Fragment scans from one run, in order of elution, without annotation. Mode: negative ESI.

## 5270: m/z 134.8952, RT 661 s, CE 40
strong (>30%): 134.895
medium (5-30%): 99.926
weak (<5%): 117.919 129.909

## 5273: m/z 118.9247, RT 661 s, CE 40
strong (>30%): 118.925
weak (<5%): 101.924 99.926 101.931

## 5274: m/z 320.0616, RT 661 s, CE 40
strong (>30%): 167.837 215.115 50.174

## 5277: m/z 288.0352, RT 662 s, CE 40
strong (>30%): 288.036 142.925 208.078
medium (5-30%): 66.602 170.763 69.358

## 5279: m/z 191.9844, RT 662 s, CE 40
strong (>30%): 59.014
medium (5-30%): 107.927
weak (<5%): 60.377 114.176 181.272 64.619 72.625

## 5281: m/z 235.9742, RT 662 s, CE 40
strong (>30%): 59.014
medium (5-30%): 191.985
weak (<5%): 235.974 208.951

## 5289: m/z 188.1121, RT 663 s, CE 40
strong (>30%): 188.112 143.933 115.921
medium (5-30%): 99.926 168.021 81.050 105.098

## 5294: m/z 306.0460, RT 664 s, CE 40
strong (>30%): 288.034 174.024 175.021
medium (5-30%): 306.044 267.198 202.170 148.857 149.865

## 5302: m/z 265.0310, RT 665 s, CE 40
strong (>30%): 133.010 142.926
medium (5-30%): 221.025 131.014 133.019 265.032 186.162 98.115

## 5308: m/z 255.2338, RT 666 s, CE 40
strong (>30%): 255.234
weak (<5%): 73.029

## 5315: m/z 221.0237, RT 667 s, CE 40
strong (>30%): 221.024
medium (5-30%): 89.003
weak (<5%): 177.018 177.969 101.921 176.969 87.006 59.014

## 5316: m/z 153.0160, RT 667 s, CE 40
strong (>30%): 133.010
medium (5-30%): 153.017
weak (<5%): 60.649 54.174 97.508 58.303

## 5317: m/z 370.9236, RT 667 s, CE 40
strong (>30%): 59.014
medium (5-30%): 193.964 134.042 114.080

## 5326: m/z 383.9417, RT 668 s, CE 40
strong (>30%): 59.014 93.059
medium (5-30%): 302.309 82.020 315.754 129.908 242.081

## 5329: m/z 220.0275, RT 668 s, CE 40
strong (>30%): 220.027
medium (5-30%): 143.926 89.002 88.006 117.929
weak (<5%): 87.007 142.925 202.852 132.013 209.991

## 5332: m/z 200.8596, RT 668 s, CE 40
strong (>30%): 99.926 200.860
medium (5-30%): 59.014
weak (<5%): 100.926

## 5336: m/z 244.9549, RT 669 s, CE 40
strong (>30%): 142.925 244.955
medium (5-30%): 143.926
weak (<5%): 141.930

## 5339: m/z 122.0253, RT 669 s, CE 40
strong (>30%): 94.030 122.025 66.035
medium (5-30%): 55.066

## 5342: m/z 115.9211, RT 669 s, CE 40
strong (>30%): 115.921 99.926
weak (<5%): 100.926

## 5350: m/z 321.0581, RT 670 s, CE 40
strong (>30%): 76.970 303.182 202.973 50.019

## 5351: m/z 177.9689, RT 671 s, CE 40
strong (>30%): 59.014
medium (5-30%): 61.025 94.833 140.049 61.493 64.219 55.653 72.196

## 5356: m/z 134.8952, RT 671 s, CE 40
strong (>30%): 134.895
medium (5-30%): 99.926
weak (<5%): 117.919 73.928 129.912

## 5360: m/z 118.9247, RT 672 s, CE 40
strong (>30%): 118.925
weak (<5%): 101.924 99.926 101.931 99.954

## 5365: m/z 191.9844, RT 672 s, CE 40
strong (>30%): 59.014
medium (5-30%): 107.926
weak (<5%): 98.808 86.605 125.661 55.149

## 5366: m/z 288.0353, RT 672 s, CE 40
strong (>30%): 288.035 142.925
medium (5-30%): 114.182 61.841 54.112

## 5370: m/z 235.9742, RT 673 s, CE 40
strong (>30%): 59.014
medium (5-30%): 191.985 235.974
weak (<5%): 208.951

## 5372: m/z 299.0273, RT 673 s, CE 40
strong (>30%): 299.027 199.852 150.989 282.998
medium (5-30%): 98.963

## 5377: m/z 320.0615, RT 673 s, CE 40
strong (>30%): 142.924 302.299 58.581 102.468 118.179 108.548 136.525 54.106 146.631

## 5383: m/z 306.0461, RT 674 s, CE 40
strong (>30%): 288.035 174.025 175.021 306.045
medium (5-30%): 262.038 172.952 285.129 199.023 90.888 63.938 130.017

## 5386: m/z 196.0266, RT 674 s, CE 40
strong (>30%): 132.013 59.014 50.806 64.284 68.629

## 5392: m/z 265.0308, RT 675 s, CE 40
strong (>30%): 133.010 131.014 265.032
medium (5-30%): 142.925 221.024 247.020

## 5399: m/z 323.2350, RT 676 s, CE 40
strong (>30%): 142.925 323.234 305.223 120.129 58.030 202.990

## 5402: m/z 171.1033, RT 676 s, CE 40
strong (>30%): 171.103
medium (5-30%): 140.900

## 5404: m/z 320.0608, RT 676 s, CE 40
strong (>30%): 172.954 143.108 213.780 150.767 77.698 56.166

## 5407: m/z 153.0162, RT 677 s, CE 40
strong (>30%): 133.010
medium (5-30%): 153.016

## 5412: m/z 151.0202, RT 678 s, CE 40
strong (>30%): 131.014
medium (5-30%): 132.013 136.018 94.048 97.009 151.022 56.037

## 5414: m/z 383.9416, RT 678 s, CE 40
strong (>30%): 59.014 302.300
medium (5-30%): 207.980 235.975 296.835 181.150 238.768 78.872 74.096

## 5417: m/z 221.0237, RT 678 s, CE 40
strong (>30%): 221.024
medium (5-30%): 89.002
weak (<5%): 203.014 87.007 59.014 54.066

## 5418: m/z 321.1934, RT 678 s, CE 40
strong (>30%): 321.193 76.970
medium (5-30%): 142.926 303.183 141.929 143.108 76.002 80.966 121.000

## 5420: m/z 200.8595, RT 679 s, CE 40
strong (>30%): 99.926 200.860
weak (<5%): 59.014 100.926

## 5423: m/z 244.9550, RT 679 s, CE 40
strong (>30%): 142.925 244.955
medium (5-30%): 143.926
weak (<5%): 141.930

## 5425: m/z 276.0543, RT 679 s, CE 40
strong (>30%): 131.014 130.018 145.029 276.056
medium (5-30%): 144.033 232.048 149.131 132.014

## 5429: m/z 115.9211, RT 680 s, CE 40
strong (>30%): 115.921 99.926
weak (<5%): 100.926

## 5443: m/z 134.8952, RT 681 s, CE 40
strong (>30%): 134.895
medium (5-30%): 99.926
weak (<5%): 117.919 93.035 85.995

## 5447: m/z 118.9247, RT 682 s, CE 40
strong (>30%): 118.925
weak (<5%): 101.924 99.926 101.931

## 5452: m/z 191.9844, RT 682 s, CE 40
strong (>30%): 59.014
weak (<5%): 180.510 50.808 101.139 118.141

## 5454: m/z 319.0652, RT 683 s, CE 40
strong (>30%): 142.925 116.929 302.278 172.963 254.864 155.063 305.227 108.905 101.021 227.143 262.156

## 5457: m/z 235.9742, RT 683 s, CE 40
strong (>30%): 59.014
medium (5-30%): 191.985
weak (<5%): 235.974 208.951

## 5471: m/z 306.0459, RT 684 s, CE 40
strong (>30%): 288.033 175.022 174.024 306.044
medium (5-30%): 302.290 106.953 163.963 153.956 135.162 57.053 75.976

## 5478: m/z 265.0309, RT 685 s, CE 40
strong (>30%): 133.010
medium (5-30%): 142.925 131.014 221.026 265.031 247.021 139.066 260.020 208.191 100.090 87.981 77.881 80.870

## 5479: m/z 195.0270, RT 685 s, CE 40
strong (>30%): 176.895 131.014 80.971
medium (5-30%): 177.017 132.013 89.078 72.890 164.997

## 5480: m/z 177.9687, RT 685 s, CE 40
strong (>30%): 59.014
medium (5-30%): 175.793 53.003

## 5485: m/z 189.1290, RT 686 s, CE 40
strong (>30%): 189.129 115.921
medium (5-30%): 59.014 99.926 64.083 109.920 74.094

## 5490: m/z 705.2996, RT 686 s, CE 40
strong (>30%): 103.040 149.145 85.030 564.048 148.049 95.078

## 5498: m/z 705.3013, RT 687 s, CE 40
strong (>30%): 103.040 85.030 650.556 56.951 181.055 85.908

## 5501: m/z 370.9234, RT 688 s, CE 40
strong (>30%): 59.014 193.963
medium (5-30%): 169.049 80.968

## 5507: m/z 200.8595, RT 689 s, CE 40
strong (>30%): 99.926 200.860
weak (<5%): 59.014 100.926

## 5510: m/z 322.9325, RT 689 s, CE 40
strong (>30%): 142.926 76.124 164.900 114.173
medium (5-30%): 56.883

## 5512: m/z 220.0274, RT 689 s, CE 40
strong (>30%): 220.027
medium (5-30%): 143.925 89.002
weak (<5%): 88.006 117.929 118.925 142.925 206.008 101.141 68.948 59.013

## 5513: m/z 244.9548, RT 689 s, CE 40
strong (>30%): 142.925 244.955
medium (5-30%): 143.926

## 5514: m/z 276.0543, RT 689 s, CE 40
strong (>30%): 131.014 130.018 276.055 145.030
medium (5-30%): 232.048 144.034 142.925 258.044 143.926 147.893 101.138

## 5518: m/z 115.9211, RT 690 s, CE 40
strong (>30%): 115.921 99.926
weak (<5%): 100.926

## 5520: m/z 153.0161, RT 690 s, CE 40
strong (>30%): 133.010
medium (5-30%): 153.016 98.065
weak (<5%): 94.031 105.060

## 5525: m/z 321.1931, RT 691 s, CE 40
strong (>30%): 321.193 76.970 303.182
medium (5-30%): 142.925 302.278 303.048 302.314 195.008 129.904 263.068 197.194 159.133

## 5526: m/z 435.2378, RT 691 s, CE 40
strong (>30%): 353.233 313.182 429.764 59.013 64.943

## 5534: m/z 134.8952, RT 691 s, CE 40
strong (>30%): 134.895
medium (5-30%): 99.926
weak (<5%): 117.919

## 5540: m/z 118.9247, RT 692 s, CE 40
strong (>30%): 118.925
weak (<5%): 101.924 99.926 101.931 55.047

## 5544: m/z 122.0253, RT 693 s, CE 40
strong (>30%): 94.030 122.025 66.035
medium (5-30%): 108.997

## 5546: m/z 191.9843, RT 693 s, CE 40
strong (>30%): 59.014
medium (5-30%): 107.927
weak (<5%): 62.884 143.823

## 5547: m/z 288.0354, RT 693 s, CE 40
strong (>30%): 288.037 142.926
medium (5-30%): 67.064 118.060 120.146

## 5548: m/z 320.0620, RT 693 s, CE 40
strong (>30%): 173.409 287.308 77.985 122.792 104.370 144.318 208.074

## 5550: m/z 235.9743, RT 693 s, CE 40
strong (>30%): 59.014
medium (5-30%): 191.984 235.974
weak (<5%): 208.951

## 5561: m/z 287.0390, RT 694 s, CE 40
strong (>30%): 287.039 142.926
medium (5-30%): 163.931

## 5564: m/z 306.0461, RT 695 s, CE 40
strong (>30%): 288.035 174.025 175.021 131.014
medium (5-30%): 306.044 130.018 258.835 262.040 154.987 260.983

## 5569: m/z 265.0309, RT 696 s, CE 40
strong (>30%): 133.010
medium (5-30%): 221.024 265.032 142.925 131.014 108.878 109.109 247.021

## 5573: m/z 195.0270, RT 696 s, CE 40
strong (>30%): 176.896 132.013 131.014 175.023
medium (5-30%): 59.014 137.845

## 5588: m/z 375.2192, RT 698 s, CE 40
strong (>30%): 172.956 112.353 60.131 53.533 89.974 255.061

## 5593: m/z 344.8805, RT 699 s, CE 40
strong (>30%): 142.925
medium (5-30%): 344.882 80.973 64.939

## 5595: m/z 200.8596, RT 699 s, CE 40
strong (>30%): 99.926 200.860
weak (<5%): 59.014 100.926

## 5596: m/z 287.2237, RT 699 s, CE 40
strong (>30%): 287.221 142.925
medium (5-30%): 141.929 195.821 232.096 74.952

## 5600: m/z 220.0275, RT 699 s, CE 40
strong (>30%): 220.027
medium (5-30%): 89.003 143.925
weak (<5%): 88.006 117.928 202.849 202.016 142.925 176.020 87.007 71.883

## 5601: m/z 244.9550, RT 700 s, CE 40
strong (>30%): 142.925 244.955
medium (5-30%): 143.926

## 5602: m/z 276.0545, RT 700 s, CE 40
strong (>30%): 131.014 130.018 145.030 232.047 276.055 144.033
medium (5-30%): 142.925 149.130 218.966 101.005 153.881 78.097

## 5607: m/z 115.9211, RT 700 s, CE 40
strong (>30%): 115.921 99.926
weak (<5%): 100.926

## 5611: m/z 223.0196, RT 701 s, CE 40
strong (>30%): 223.020
medium (5-30%): 80.972 89.002 101.017 87.908 74.873 183.181 147.179 59.919

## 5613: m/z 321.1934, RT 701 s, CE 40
strong (>30%): 321.193 76.970
medium (5-30%): 303.184 94.981 142.926 199.880 150.989 63.007 140.972 149.133

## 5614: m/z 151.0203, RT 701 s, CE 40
strong (>30%): 131.014
medium (5-30%): 132.013 136.017 118.900 129.913 86.014 151.021

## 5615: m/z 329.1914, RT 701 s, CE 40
strong (>30%): 329.188 302.289 142.926
medium (5-30%): 251.851

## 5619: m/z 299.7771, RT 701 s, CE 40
strong (>30%): 199.852 299.776
medium (5-30%): 291.735

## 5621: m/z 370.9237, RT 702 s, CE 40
strong (>30%): 59.014 235.975
medium (5-30%): 158.309 291.457 83.326 52.542 117.362 87.334 50.821

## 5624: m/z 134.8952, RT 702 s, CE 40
strong (>30%): 134.895
medium (5-30%): 99.926
weak (<5%): 117.919

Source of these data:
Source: Mus musculus
Mass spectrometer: Thermo Q Exactive HF hybrid Orbitrap
Preparation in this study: Cortex ground in liquid nitrogen, extracted with 80% methanol, diluted to 53% methanol, centrifuged. Reversed-phase UHPLC (Hypersil GOLD aQ) on Q Exactive HF, positive and negative modes; Compound Discoverer 3.1.
Sample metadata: genotype: Shank3b knockout; material: anterior cingulate cortex; treatment: KO; chromatography: Reversed phase; Thermo Hypersil GOLD aQ (100 x 2.1mm,1.9um); sample source: Anterior Cingulate Cortex
Study: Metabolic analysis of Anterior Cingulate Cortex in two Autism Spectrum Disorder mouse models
